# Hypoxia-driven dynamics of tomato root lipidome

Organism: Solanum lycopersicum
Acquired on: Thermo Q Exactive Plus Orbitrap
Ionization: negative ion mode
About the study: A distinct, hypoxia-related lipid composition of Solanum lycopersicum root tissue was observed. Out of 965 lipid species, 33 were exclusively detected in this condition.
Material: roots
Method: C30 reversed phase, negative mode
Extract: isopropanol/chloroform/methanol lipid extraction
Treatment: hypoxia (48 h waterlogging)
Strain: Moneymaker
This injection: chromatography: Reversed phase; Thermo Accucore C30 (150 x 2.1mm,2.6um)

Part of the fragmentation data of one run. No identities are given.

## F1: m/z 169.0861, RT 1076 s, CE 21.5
STRONG, 20-100%	125.096 169.086
MEDIUM, 5-20%	71.049 97.064 125.059
WEAK, 0-5%	71.012 83.049

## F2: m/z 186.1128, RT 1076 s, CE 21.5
STRONG, 20-100%	69.057 125.096 186.113
MEDIUM, 5-20%	69.053 142.897 158.892
WEAK, 0-5%	125.060 127.888 139.889 141.905 169.087

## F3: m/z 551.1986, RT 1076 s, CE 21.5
STRONG, 20-100%	112.984
MEDIUM, 5-20%	68.994 70.565

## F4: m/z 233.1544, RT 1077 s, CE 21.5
STRONG, 20-100%	233.154
WEAK, 0-5%	81.979 83.049 97.064 109.148 159.065 188.941 201.940

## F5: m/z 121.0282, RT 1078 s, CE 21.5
STRONG, 20-100%	121.028
MEDIUM, 5-20%	94.028
WEAK, 0-5%	78.059 102.024

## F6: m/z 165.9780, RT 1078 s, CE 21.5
STRONG, 20-100%	165.978
WEAK, 0-5%	97.975

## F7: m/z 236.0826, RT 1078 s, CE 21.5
STRONG, 20-100%	91.930 103.919 174.009 176.024 178.040 236.084
MEDIUM, 5-20%	85.024 145.930 194.035 203.941

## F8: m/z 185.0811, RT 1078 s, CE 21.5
STRONG, 20-100%	125.096 140.899 141.091 156.894 185.081
MEDIUM, 5-20%	71.926 123.080 127.888 138.890 168.844 169.891

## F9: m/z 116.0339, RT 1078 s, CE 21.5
STRONG, 20-100%	99.924
MEDIUM, 5-20%	100.924
WEAK, 0-5%	73.028

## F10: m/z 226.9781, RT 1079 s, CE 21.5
STRONG, 20-100%	112.984
MEDIUM, 5-20%	68.994 70.931
WEAK, 0-5%	158.975 209.120

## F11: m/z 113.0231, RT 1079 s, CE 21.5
STRONG, 20-100%	68.994

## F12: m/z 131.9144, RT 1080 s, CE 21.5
STRONG, 20-100%	69.276 115.919
MEDIUM, 5-20%	99.924 100.932

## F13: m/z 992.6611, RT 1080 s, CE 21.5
STRONG, 20-100%	281.249 282.252 283.264 284.268 379.125 397.135 398.138
MEDIUM, 5-20%	71.017 71.021 179.056 287.078 380.128 415.145 662.386

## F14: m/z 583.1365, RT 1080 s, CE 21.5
STRONG, 20-100%	100.932 115.919 144.922
MEDIUM, 5-20%	50.986 102.949 111.953 189.978 310.088

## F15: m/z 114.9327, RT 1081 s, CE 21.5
STRONG, 20-100%	68.994 99.924 114.933
MEDIUM, 5-20%	70.010 97.930
WEAK, 0-5%	71.013 71.049

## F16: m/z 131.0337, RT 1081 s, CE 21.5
STRONG, 20-100%	70.933 87.044 99.925 113.925 131.034
MEDIUM, 5-20%	70.929 85.064 90.026 113.023

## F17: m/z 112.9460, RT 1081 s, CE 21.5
STRONG, 20-100%	68.994

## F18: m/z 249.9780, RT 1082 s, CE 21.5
STRONG, 20-100%	57.077 70.079 89.095 103.919 107.965 203.097 204.980 206.128 214.751 221.176

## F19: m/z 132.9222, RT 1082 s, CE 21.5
STRONG, 20-100%	115.919
MEDIUM, 5-20%	100.932 132.922
WEAK, 0-5%	116.919

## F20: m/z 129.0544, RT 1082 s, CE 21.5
STRONG, 20-100%	70.985 70.989 85.028 99.924 101.023 129.054
MEDIUM, 5-20%	73.909

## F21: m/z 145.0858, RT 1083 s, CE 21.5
STRONG, 20-100%	100.932 115.919
MEDIUM, 5-20%	71.086 99.924 101.059 101.932 116.919
WEAK, 0-5%	83.049 99.080 116.927

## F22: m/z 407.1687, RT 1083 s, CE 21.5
STRONG, 20-100%	112.984
MEDIUM, 5-20%	62.084 68.994 285.878

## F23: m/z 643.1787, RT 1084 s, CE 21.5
STRONG, 20-100%	115.919 158.974
MEDIUM, 5-20%	100.932 269.761
WEAK, 0-5%	74.072 252.268 366.759 439.349 502.378 566.410

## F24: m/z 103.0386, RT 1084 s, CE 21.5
STRONG, 20-100%	57.033 59.049 100.924 103.038
MEDIUM, 5-20%	99.924

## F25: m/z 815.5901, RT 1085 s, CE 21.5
STRONG, 20-100%	59.012 71.012 89.023 101.023 113.023 119.034 179.055 255.233 269.249 295.264 410.363 411.368
MEDIUM, 5-20%	161.044 653.597

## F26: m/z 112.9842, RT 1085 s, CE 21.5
STRONG, 20-100%	68.994
MEDIUM, 5-20%	112.984

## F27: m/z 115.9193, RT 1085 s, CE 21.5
STRONG, 20-100%	115.919
MEDIUM, 5-20%	99.924

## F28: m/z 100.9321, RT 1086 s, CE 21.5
STRONG, 20-100%	100.932
WEAK, 0-5%	71.086

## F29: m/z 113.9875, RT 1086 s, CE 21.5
STRONG, 20-100%	68.994 69.998 97.930 113.988

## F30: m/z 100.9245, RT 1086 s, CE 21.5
STRONG, 20-100%	100.925
WEAK, 0-5%	57.033

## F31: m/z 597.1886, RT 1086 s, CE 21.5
STRONG, 20-100%	115.919 158.974
MEDIUM, 5-20%	88.868 100.932 112.984 183.883 206.767 349.228 431.141
WEAK, 0-5%	53.019 110.012

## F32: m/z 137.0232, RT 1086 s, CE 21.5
STRONG, 20-100%	93.033 137.023
MEDIUM, 5-20%	91.926 108.020 117.156

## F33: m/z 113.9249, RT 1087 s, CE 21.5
STRONG, 20-100%	68.994 69.998 113.925
MEDIUM, 5-20%	97.930
WEAK, 0-5%	59.049

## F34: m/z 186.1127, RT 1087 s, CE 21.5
STRONG, 20-100%	125.096 158.892 186.113
MEDIUM, 5-20%	142.897
WEAK, 0-5%	94.018 99.924 127.888 141.904 142.095 142.122

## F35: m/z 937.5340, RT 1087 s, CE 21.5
STRONG, 20-100%	937.533
MEDIUM, 5-20%	541.210 891.528
WEAK, 0-5%	70.890 146.820 261.268 275.990 384.475 424.918 464.400 540.203 563.184 612.227 613.228

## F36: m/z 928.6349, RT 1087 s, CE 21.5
STRONG, 20-100%	112.984
MEDIUM, 5-20%	68.994

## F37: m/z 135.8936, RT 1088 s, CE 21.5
STRONG, 20-100%	70.069 135.893
WEAK, 0-5%	89.035 93.033

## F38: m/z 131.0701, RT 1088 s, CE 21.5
STRONG, 20-100%	69.933 87.044 99.924 113.925 131.070
MEDIUM, 5-20%	85.064 98.937
WEAK, 0-5%	80.884 88.118

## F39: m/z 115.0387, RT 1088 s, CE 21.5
STRONG, 20-100%	99.924
MEDIUM, 5-20%	68.994 97.930

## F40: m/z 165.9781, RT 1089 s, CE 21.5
STRONG, 20-100%	165.978
WEAK, 0-5%	91.913 93.936 134.006

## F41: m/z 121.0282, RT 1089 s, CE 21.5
STRONG, 20-100%	121.028
MEDIUM, 5-20%	94.028
WEAK, 0-5%	86.038

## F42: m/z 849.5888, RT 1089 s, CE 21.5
STRONG, 20-100%	89.119 165.094 219.271 279.164 661.736

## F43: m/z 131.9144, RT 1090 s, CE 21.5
STRONG, 20-100%	115.919
MEDIUM, 5-20%	99.924 100.932

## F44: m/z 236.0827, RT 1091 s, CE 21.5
STRONG, 20-100%	70.930 91.930 103.919 174.009 176.025 178.040 236.083
MEDIUM, 5-20%	70.934 107.925 135.033 148.843 177.997 204.939

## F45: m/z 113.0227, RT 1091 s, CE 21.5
STRONG, 20-100%	68.994

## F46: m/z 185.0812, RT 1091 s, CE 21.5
STRONG, 20-100%	125.096 140.899 141.091 156.894 185.081
MEDIUM, 5-20%	82.977 116.927 123.080 136.167 138.889 139.889 140.867

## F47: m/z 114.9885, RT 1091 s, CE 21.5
STRONG, 20-100%	99.924
MEDIUM, 5-20%	68.994 97.930

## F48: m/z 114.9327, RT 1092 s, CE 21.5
STRONG, 20-100%	99.924 114.933
MEDIUM, 5-20%	68.994 97.930

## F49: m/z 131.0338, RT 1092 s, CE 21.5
STRONG, 20-100%	85.064 87.044 99.924 113.925 131.033
MEDIUM, 5-20%	92.101 98.938

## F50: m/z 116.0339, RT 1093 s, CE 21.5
STRONG, 20-100%	99.924
MEDIUM, 5-20%	100.925

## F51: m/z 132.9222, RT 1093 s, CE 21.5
STRONG, 20-100%	115.919 132.922
MEDIUM, 5-20%	100.932
WEAK, 0-5%	116.919

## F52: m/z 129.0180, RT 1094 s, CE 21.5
STRONG, 20-100%	85.028 99.924 101.023 129.018

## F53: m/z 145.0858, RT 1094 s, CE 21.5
STRONG, 20-100%	100.932 115.919
MEDIUM, 5-20%	83.049 101.933 116.919
WEAK, 0-5%	99.924 101.059 116.927 145.086

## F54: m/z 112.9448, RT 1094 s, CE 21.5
STRONG, 20-100%	68.994

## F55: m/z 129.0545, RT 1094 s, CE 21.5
STRONG, 20-100%	71.084 71.088 85.028 99.924 101.023 129.055

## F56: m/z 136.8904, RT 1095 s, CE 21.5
STRONG, 20-100%	136.890
MEDIUM, 5-20%	93.033

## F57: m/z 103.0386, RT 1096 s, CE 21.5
STRONG, 20-100%	57.033 59.049 100.924 103.039
MEDIUM, 5-20%	99.924

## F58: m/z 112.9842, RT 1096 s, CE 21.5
STRONG, 20-100%	68.994
MEDIUM, 5-20%	112.984

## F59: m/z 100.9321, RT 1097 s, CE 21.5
STRONG, 20-100%	100.932
WEAK, 0-5%	71.084 71.088

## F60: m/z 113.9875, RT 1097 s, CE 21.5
STRONG, 20-100%	68.994 69.998 97.930
MEDIUM, 5-20%	113.988
WEAK, 0-5%	59.049

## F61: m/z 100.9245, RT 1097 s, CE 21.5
STRONG, 20-100%	100.925
WEAK, 0-5%	83.929

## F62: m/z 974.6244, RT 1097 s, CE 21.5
STRONG, 20-100%	115.919 158.974
MEDIUM, 5-20%	100.932

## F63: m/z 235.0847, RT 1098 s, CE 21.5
STRONG, 20-100%	90.932 102.932 106.927 128.984 145.016 146.959 159.883 173.010 202.939
MEDIUM, 5-20%	79.080 93.082 99.946 178.040 203.939

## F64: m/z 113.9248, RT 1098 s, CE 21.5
STRONG, 20-100%	68.994 69.998 113.925
MEDIUM, 5-20%	97.930

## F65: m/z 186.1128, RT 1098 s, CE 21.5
STRONG, 20-100%	125.096 186.113
MEDIUM, 5-20%	70.890 142.897 158.892
WEAK, 0-5%	70.886 108.901 127.888 139.888

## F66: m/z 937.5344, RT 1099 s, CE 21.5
STRONG, 20-100%	937.532
MEDIUM, 5-20%	541.210 891.530
WEAK, 0-5%	139.983 392.441

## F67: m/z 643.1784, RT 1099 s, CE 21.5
STRONG, 20-100%	100.932 115.919 158.974
MEDIUM, 5-20%	70.599 70.603
WEAK, 0-5%	78.702 104.163 112.820 129.388 185.403 210.529

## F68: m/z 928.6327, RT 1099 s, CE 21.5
STRONG, 20-100%	112.984
MEDIUM, 5-20%	68.994
WEAK, 0-5%	814.637

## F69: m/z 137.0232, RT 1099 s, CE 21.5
STRONG, 20-100%	68.999 93.033 137.023

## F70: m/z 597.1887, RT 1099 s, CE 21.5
STRONG, 20-100%	115.919 158.974
MEDIUM, 5-20%	100.932 112.984
WEAK, 0-5%	243.799

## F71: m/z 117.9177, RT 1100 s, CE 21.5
STRONG, 20-100%	99.924 117.918
MEDIUM, 5-20%	100.924
WEAK, 0-5%	101.923

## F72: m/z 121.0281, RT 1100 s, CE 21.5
STRONG, 20-100%	121.028
WEAK, 0-5%	51.975 94.028

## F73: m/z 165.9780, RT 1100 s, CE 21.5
STRONG, 20-100%	165.978
MEDIUM, 5-20%	70.837
WEAK, 0-5%	53.439 65.820 70.646 70.841 145.304

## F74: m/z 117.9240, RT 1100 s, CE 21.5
STRONG, 20-100%	99.924 117.927
MEDIUM, 5-20%	100.924
WEAK, 0-5%	101.922

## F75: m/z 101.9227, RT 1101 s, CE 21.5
STRONG, 20-100%	99.924 101.923

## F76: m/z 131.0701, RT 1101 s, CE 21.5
STRONG, 20-100%	69.932 87.044 99.924 113.925 131.070
MEDIUM, 5-20%	85.064 98.938

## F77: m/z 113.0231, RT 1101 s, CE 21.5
STRONG, 20-100%	68.994

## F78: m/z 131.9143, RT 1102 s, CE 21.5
STRONG, 20-100%	115.919
MEDIUM, 5-20%	99.924 100.932

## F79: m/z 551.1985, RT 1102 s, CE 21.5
STRONG, 20-100%	112.984
MEDIUM, 5-20%	68.994 70.427
WEAK, 0-5%	70.431 126.947

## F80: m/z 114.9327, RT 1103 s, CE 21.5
STRONG, 20-100%	68.994 99.924 114.933
MEDIUM, 5-20%	97.930

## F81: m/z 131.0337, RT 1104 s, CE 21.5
STRONG, 20-100%	87.044 99.924 113.925 131.034
MEDIUM, 5-20%	80.015 85.028 85.064 98.938 113.023

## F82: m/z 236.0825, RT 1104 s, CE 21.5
STRONG, 20-100%	91.930 103.919 174.009 176.024 178.040 236.083
MEDIUM, 5-20%	203.941 204.940

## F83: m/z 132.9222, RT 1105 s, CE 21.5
STRONG, 20-100%	115.919 132.922
MEDIUM, 5-20%	100.932
WEAK, 0-5%	116.919

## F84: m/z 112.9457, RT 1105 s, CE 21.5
STRONG, 20-100%	68.994

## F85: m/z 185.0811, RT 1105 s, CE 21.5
STRONG, 20-100%	125.096 140.899 141.091 156.894 185.081
MEDIUM, 5-20%	123.080 141.904 167.071
WEAK, 0-5%	54.926 60.921

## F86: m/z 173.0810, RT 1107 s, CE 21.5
STRONG, 20-100%	111.080 129.878 173.081
MEDIUM, 5-20%	59.012 99.924 115.919 116.927
WEAK, 0-5%	121.107 127.111 129.055 129.091 156.893

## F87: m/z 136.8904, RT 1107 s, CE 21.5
STRONG, 20-100%	136.890
MEDIUM, 5-20%	93.033
WEAK, 0-5%	97.065 116.878 120.124

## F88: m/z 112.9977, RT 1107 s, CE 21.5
STRONG, 20-100%	68.994

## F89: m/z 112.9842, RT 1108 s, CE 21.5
STRONG, 20-100%	68.994
MEDIUM, 5-20%	112.984

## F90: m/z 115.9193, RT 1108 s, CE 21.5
STRONG, 20-100%	115.919
MEDIUM, 5-20%	99.924
WEAK, 0-5%	71.189

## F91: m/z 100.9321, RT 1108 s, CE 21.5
STRONG, 20-100%	100.932
WEAK, 0-5%	71.087
